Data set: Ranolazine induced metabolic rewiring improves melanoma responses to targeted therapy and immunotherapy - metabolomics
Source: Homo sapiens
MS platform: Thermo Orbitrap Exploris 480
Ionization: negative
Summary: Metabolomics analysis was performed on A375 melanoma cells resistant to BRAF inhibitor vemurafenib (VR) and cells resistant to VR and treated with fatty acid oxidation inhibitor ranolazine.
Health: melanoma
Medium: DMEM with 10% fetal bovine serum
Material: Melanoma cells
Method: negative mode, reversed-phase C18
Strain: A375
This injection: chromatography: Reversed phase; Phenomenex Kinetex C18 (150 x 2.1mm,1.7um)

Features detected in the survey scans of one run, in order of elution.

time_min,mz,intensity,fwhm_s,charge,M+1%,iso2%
2.96,97.328,8.5e4,2,-,-,-
2.96,329.161,6.0e4,1,-,-,-
2.96,155.002,3.3e5,23,-,-,-
2.97,305.249,3.9e5,2,1,26,-
2.97,96.960,5.8e4,2,-,-,-
2.97,115.076,5.2e4,3,-,-,-
2.98,389.325,3.7e5,2,-,-,-
2.98,539.326,6.3e4,6,-,-,-
2.98,237.098,5.4e4,11,-,-,-
2.98,65.015,4.4e5,2,-,-,-
2.98,157.052,4.0e5,2,-,-,-
2.98,171.067,3.2e5,2,-,-,-
2.98,159.067,3.1e5,1,-,-,-
2.98,661.541,2.6e5,2,1,44,-
2.98,449.295,1.7e5,24,-,-,-
2.98,707.487,1.7e5,8,1,50,-
2.98,245.103,1.6e5,13,-,-,-
2.98,741.527,1.3e5,3,-,-,-
2.98,661.559,1.3e5,3,1,66,-
2.98,143.035,8.8e4,3,-,-,-
2.98,471.263,7.9e4,2,-,-,-
2.98,525.201,6.7e4,3,-,-,-
2.98,103.040,6.2e4,5,-,-,-
2.98,229.108,6.2e4,12,-,-,-
2.98,635.526,5.9e4,2,-,-,-
2.98,811.531,5.7e4,2,-,-,-
2.98,201.957,5.5e4,3,-,-,-
2.98,298.070,5.2e4,3,-,-,-
2.98,614.562,5.1e4,3,-,-,-
2.99,227.400,3.5e5,3,-,-,-
2.99,389.278,2.5e5,4,1,38,-
2.99,389.237,8.6e4,2,-,-,-
2.99,487.268,5.7e4,5,-,-,-
2.99,222.125,5.2e4,5,-,-,-
2.99,369.267,5.1e4,3,-,-,-
2.99,165.019,2.0e5,9,-,-,-
2.99,71.014,1.5e5,22,-,-,-
2.99,99.926,1.3e5,6,-,-,-
2.99,312.299,5.6e4,3,-,-,-
2.99,832.514,5.6e4,2,-,-,-
